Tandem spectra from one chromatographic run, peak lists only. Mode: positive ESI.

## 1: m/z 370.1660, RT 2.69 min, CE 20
m/z: 43.017; y: 18.2
m/z: 55.017; y: 36.4
m/z: 55.053; y: 27.8
m/z: 70.035; y: 25.1
m/z: 71.091; y: 32.1
m/z: 108.049; y: 23.0
m/z: 110.070; y: 100.0
m/z: 119.085; y: 15.0
m/z: 164.079; y: 17.1
m/z: 166.083; y: 29.4
m/z: 225.098; y: 50.8
m/z: 236.064; y: 36.9
m/z: 236.083; y: 20.3
m/z: 254.057; y: 17.7
m/z: 255.141; y: 35.8
m/z: 283.090; y: 13.9
m/z: 352.156; y: 12.3
m/z: 353.162; y: 16.6

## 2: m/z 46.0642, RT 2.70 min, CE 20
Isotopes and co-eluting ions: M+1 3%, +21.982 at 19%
m/z: 44.017; y: 100.0

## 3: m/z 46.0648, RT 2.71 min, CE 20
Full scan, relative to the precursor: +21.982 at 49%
m/z: 42.964; y: 100.0

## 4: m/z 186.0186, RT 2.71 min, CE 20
m/z: 55.017; y: 100.0
m/z: 55.054; y: 75.5
m/z: 58.995; y: 52.9
m/z: 59.274; y: 12.7
m/z: 71.067; y: 21.6
m/z: 84.067; y: 47.1
m/z: 98.060; y: 24.5
m/z: 124.056; y: 15.7
m/z: 126.091; y: 48.0

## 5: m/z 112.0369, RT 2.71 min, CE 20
m/z: 58.994; y: 100.0
m/z: 70.064; y: 30.3
m/z: 91.869; y: 16.1
m/z: 104.936; y: 16.1

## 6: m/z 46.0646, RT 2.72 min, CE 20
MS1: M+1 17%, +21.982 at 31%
m/z: 40.647; y: 100.0

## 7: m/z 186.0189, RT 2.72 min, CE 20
m/z: 46.994; y: 100.0
m/z: 55.053; y: 87.9
m/z: 57.037; y: 78.8
m/z: 58.995; y: 75.8
m/z: 66.865; y: 15.1
m/z: 71.066; y: 78.8
m/z: 105.070; y: 63.6

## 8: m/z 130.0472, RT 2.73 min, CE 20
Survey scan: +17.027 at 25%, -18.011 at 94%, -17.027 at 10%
m/z: 56.048; y: 100.0
m/z: 96.878; y: 42.8
m/z: 98.982; y: 42.8

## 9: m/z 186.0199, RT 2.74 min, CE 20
m/z: 59.977; y: 100.0
m/z: 146.286; y: 15.0
m/z: 154.906; y: 15.0
m/z: 155.784; y: 15.0

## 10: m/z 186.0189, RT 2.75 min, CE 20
m/z: 67.053; y: 68.9
m/z: 143.014; y: 15.5
m/z: 145.314; y: 15.5
m/z: 152.034; y: 100.0
m/z: 181.667; y: 15.5

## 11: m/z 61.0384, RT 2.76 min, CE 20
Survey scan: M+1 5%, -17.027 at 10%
m/z: 40.367; y: 100.0
m/z: 42.209; y: 100.0
m/z: 42.274; y: 100.0
m/z: 51.420; y: 100.0

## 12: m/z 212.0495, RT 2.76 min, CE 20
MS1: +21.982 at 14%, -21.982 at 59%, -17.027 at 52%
m/z: 44.980; y: 38.1
m/z: 67.922; y: 6.5
m/z: 70.064; y: 100.0
m/z: 87.882; y: 6.5
m/z: 98.995; y: 6.5
m/z: 110.046; y: 6.5
m/z: 153.038; y: 31.7
m/z: 165.064; y: 65.5
m/z: 173.803; y: 6.5
m/z: 181.078; y: 31.7
m/z: 184.107; y: 25.9
m/z: 185.112; y: 24.5
m/z: 186.222; y: 6.5

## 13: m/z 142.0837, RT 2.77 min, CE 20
m/z: 56.546; y: 11.0
m/z: 57.037; y: 87.9
m/z: 69.057; y: 63.7
m/z: 69.069; y: 67.0
m/z: 70.064; y: 100.0
m/z: 74.058; y: 70.3
m/z: 96.077; y: 12.1
m/z: 96.942; y: 12.1
m/z: 114.250; y: 9.9
m/z: 121.613; y: 9.9
m/z: 125.695; y: 9.9
m/z: 139.429; y: 9.9

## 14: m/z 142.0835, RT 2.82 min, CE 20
m/z: 41.037; y: 31.8
m/z: 54.034; y: 14.6
m/z: 56.049; y: 6.2
m/z: 56.955; y: 5.7
m/z: 57.033; y: 19.8
m/z: 68.046; y: 40.6
m/z: 69.059; y: 26.0
m/z: 70.064; y: 100.0

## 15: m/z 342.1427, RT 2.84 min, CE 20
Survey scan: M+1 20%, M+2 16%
m/z: 58.994; y: 42.1
m/z: 82.065; y: 29.2
m/z: 106.062; y: 18.1
m/z: 108.080; y: 22.7
m/z: 110.032; y: 20.8
m/z: 132.010; y: 80.6
m/z: 134.003; y: 24.1
m/z: 150.087; y: 20.8
m/z: 167.073; y: 24.1
m/z: 174.099; y: 21.8
m/z: 211.142; y: 100.0
m/z: 215.014; y: 24.1
m/z: 215.045; y: 21.3
m/z: 220.026; y: 33.3
m/z: 227.093; y: 28.7
m/z: 239.136; y: 33.3
m/z: 297.128; y: 17.6
m/z: 342.142; y: 37.5

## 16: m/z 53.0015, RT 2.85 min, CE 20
m/z: 53.002; y: 100.0
m/z: 54.700; y: 20.9
m/z: 98.383; y: 10.5
m/z: 105.242; y: 10.5
m/z: 128.869; y: 10.5
m/z: 136.520; y: 10.5
m/z: 163.270; y: 10.5
m/z: 180.012; y: 10.5
m/z: 192.782; y: 10.5
m/z: 227.026; y: 11.6
m/z: 247.466; y: 10.5
m/z: 275.264; y: 10.5
m/z: 281.706; y: 10.5
m/z: 293.901; y: 10.5
m/z: 299.614; y: 32.6
m/z: 304.893; y: 10.5
m/z: 307.674; y: 10.5
m/z: 333.162; y: 10.5

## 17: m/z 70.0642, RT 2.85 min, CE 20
m/z: 40.034; y: 11.5
m/z: 43.053; y: 55.1
m/z: 43.584; y: 11.5
m/z: 44.048; y: 100.0
m/z: 47.658; y: 11.5
m/z: 47.714; y: 11.5
m/z: 48.965; y: 11.5
m/z: 53.933; y: 11.5
m/z: 60.431; y: 11.5
m/z: 64.132; y: 11.5
m/z: 65.258; y: 11.5
m/z: 68.048; y: 57.7
m/z: 70.063; y: 96.1

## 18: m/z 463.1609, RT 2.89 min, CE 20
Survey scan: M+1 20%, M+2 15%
m/z: 44.051; y: 11.1
m/z: 49.944; y: 12.9
m/z: 82.064; y: 10.4
m/z: 119.083; y: 10.2
m/z: 130.084; y: 11.5
m/z: 133.005; y: 14.0
m/z: 136.070; y: 10.0
m/z: 145.098; y: 10.6
m/z: 147.089; y: 9.7
m/z: 148.108; y: 33.3
m/z: 155.100; y: 10.9
m/z: 160.107; y: 16.1
m/z: 166.119; y: 14.7
m/z: 193.129; y: 21.5
m/z: 195.021; y: 10.2
m/z: 211.139; y: 59.3
m/z: 342.143; y: 100.0
m/z: 343.143; y: 31.0

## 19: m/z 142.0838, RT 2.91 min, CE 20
m/z: 40.587; y: 7.8
m/z: 55.053; y: 20.8
m/z: 56.065; y: 22.9
m/z: 57.033; y: 39.2
m/z: 65.293; y: 4.1
m/z: 69.068; y: 24.1
m/z: 70.064; y: 100.0
m/z: 142.083; y: 27.8

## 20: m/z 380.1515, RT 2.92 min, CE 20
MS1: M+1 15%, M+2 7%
m/z: 74.058; y: 21.6
m/z: 119.047; y: 25.3
m/z: 123.043; y: 56.3
m/z: 136.074; y: 86.4
m/z: 137.073; y: 32.9
m/z: 138.027; y: 17.4
m/z: 146.974; y: 18.3
m/z: 156.061; y: 100.0
m/z: 157.941; y: 15.5
m/z: 165.054; y: 68.1
m/z: 165.089; y: 19.3
m/z: 171.087; y: 67.1
m/z: 182.079; y: 40.8
m/z: 183.081; y: 17.4
m/z: 183.106; y: 15.0
m/z: 199.080; y: 90.6
m/z: 224.007; y: 32.9
m/z: 257.054; y: 18.3

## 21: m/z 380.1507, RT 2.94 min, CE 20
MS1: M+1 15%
m/z: 83.060; y: 12.1
m/z: 104.056; y: 9.1
m/z: 119.048; y: 44.6
m/z: 123.040; y: 25.9
m/z: 125.136; y: 10.4
m/z: 136.074; y: 100.0
m/z: 137.080; y: 8.3
m/z: 147.043; y: 12.3
m/z: 156.062; y: 67.7
m/z: 165.051; y: 59.0
m/z: 166.057; y: 15.9
m/z: 171.086; y: 59.4
m/z: 172.090; y: 17.6
m/z: 182.078; y: 40.3
m/z: 182.101; y: 8.5
m/z: 199.080; y: 28.0
m/z: 242.117; y: 11.5
m/z: 253.041; y: 9.1

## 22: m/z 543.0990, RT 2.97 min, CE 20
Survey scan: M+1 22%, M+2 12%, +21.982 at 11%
m/z: 120.010; y: 73.4
m/z: 122.025; y: 56.2
m/z: 154.049; y: 81.2
m/z: 167.946; y: 68.8
m/z: 181.057; y: 100.0
m/z: 195.019; y: 54.7
m/z: 211.962; y: 87.5
m/z: 228.048; y: 50.0
m/z: 252.052; y: 35.9
m/z: 256.031; y: 56.2
m/z: 271.020; y: 46.9
m/z: 273.070; y: 59.4
m/z: 315.076; y: 53.1
m/z: 335.981; y: 56.2
m/z: 393.092; y: 60.9
m/z: 450.057; y: 57.8
m/z: 469.076; y: 59.4
m/z: 543.100; y: 93.8

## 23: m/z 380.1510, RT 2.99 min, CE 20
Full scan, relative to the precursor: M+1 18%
m/z: 102.063; y: 11.1
m/z: 119.047; y: 23.0
m/z: 121.061; y: 10.8
m/z: 123.042; y: 96.2
m/z: 136.073; y: 52.7
m/z: 136.102; y: 10.8
m/z: 138.028; y: 13.2
m/z: 139.036; y: 14.3
m/z: 156.061; y: 48.9
m/z: 160.036; y: 15.7
m/z: 165.052; y: 40.6
m/z: 166.055; y: 17.0
m/z: 171.085; y: 100.0
m/z: 172.088; y: 25.1
m/z: 182.077; y: 51.4
m/z: 183.082; y: 10.5
m/z: 199.078; y: 46.8
m/z: 200.081; y: 16.8

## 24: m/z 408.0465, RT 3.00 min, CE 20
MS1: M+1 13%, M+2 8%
m/z: 71.049; y: 100.0
m/z: 140.016; y: 55.4
m/z: 151.025; y: 26.1
m/z: 182.076; y: 70.8
m/z: 186.058; y: 58.4
m/z: 191.033; y: 80.0
m/z: 193.059; y: 81.5
m/z: 208.057; y: 56.9
m/z: 221.058; y: 69.2
m/z: 222.990; y: 58.4
m/z: 238.068; y: 53.9
m/z: 244.043; y: 49.2
m/z: 256.999; y: 75.4
m/z: 288.094; y: 52.3
m/z: 296.021; y: 61.5
m/z: 325.157; y: 56.9
m/z: 372.173; y: 44.6
m/z: 391.135; y: 81.5

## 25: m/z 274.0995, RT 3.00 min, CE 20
m/z: 43.053; y: 73.4
m/z: 70.064; y: 64.2
m/z: 72.050; y: 33.0
m/z: 84.044; y: 24.9
m/z: 88.039; y: 30.1
m/z: 88.073; y: 21.4
m/z: 99.043; y: 24.9
m/z: 125.069; y: 26.0
m/z: 147.110; y: 15.0
m/z: 165.084; y: 23.1
m/z: 184.104; y: 24.3
m/z: 225.081; y: 6.9
m/z: 257.092; y: 34.7
m/z: 274.098; y: 100.0

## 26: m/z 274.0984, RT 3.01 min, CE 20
m/z: 41.552; y: 19.2
m/z: 43.017; y: 85.1
m/z: 46.027; y: 50.0
m/z: 53.038; y: 47.9
m/z: 61.040; y: 25.5
m/z: 70.064; y: 54.2
m/z: 73.027; y: 30.9
m/z: 74.018; y: 58.5
m/z: 80.047; y: 51.1
m/z: 125.070; y: 50.0
m/z: 141.056; y: 31.9
m/z: 142.027; y: 14.9
m/z: 142.069; y: 38.3
m/z: 160.032; y: 42.6
m/z: 183.072; y: 39.4
m/z: 210.085; y: 45.8
m/z: 228.098; y: 31.9
m/z: 274.097; y: 100.0

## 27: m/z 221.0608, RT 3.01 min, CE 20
m/z: 42.041; y: 26.0
m/z: 43.020; y: 12.0
m/z: 43.053; y: 25.0
m/z: 44.049; y: 36.3
m/z: 45.033; y: 13.3
m/z: 57.044; y: 14.3
m/z: 70.064; y: 27.3
m/z: 71.048; y: 25.0
m/z: 71.059; y: 100.0
m/z: 72.064; y: 11.7
m/z: 73.027; y: 14.3
m/z: 79.048; y: 12.7
m/z: 119.033; y: 34.7
m/z: 125.021; y: 21.3
m/z: 133.045; y: 15.3
m/z: 148.059; y: 24.7
m/z: 148.961; y: 20.7
m/z: 202.117; y: 35.3

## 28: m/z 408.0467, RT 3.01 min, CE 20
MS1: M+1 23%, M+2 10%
m/z: 44.049; y: 88.0
m/z: 111.061; y: 52.2
m/z: 142.029; y: 77.6
m/z: 152.066; y: 59.7
m/z: 158.041; y: 83.6
m/z: 168.008; y: 94.0
m/z: 172.059; y: 62.7
m/z: 183.031; y: 70.2
m/z: 201.003; y: 73.1
m/z: 204.081; y: 56.7
m/z: 208.063; y: 52.2
m/z: 230.958; y: 65.7
m/z: 231.106; y: 59.7
m/z: 233.086; y: 47.8
m/z: 243.038; y: 67.2
m/z: 245.054; y: 100.0
m/z: 254.954; y: 59.7
m/z: 389.034; y: 61.2

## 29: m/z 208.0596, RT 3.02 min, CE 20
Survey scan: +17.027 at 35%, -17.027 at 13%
m/z: 43.027; y: 100.0
m/z: 43.067; y: 15.0
m/z: 44.980; y: 66.3
m/z: 50.050; y: 11.2
m/z: 51.018; y: 11.2
m/z: 60.985; y: 48.8
m/z: 61.038; y: 57.5
m/z: 65.882; y: 11.2
m/z: 79.055; y: 37.5
m/z: 87.041; y: 52.5
m/z: 90.007; y: 12.5
m/z: 105.023; y: 11.2
m/z: 197.931; y: 11.2

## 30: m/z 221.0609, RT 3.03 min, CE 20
m/z: 42.033; y: 42.4
m/z: 43.054; y: 45.6
m/z: 44.048; y: 62.4
m/z: 57.043; y: 43.2
m/z: 57.937; y: 20.8
m/z: 58.134; y: 18.4
m/z: 70.062; y: 100.0
m/z: 71.059; y: 69.6
m/z: 88.075; y: 67.2
m/z: 119.030; y: 44.8
m/z: 130.064; y: 45.6
m/z: 148.059; y: 51.2
m/z: 158.056; y: 35.2
m/z: 161.281; y: 8.0
m/z: 202.116; y: 52.8

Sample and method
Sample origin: Homo sapiens
Mass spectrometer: Bruker TIMS tof MS
Run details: material: urine; extract: untreated raw urine; sample source: Urine; factor: Metabolite peak Area
Dataset: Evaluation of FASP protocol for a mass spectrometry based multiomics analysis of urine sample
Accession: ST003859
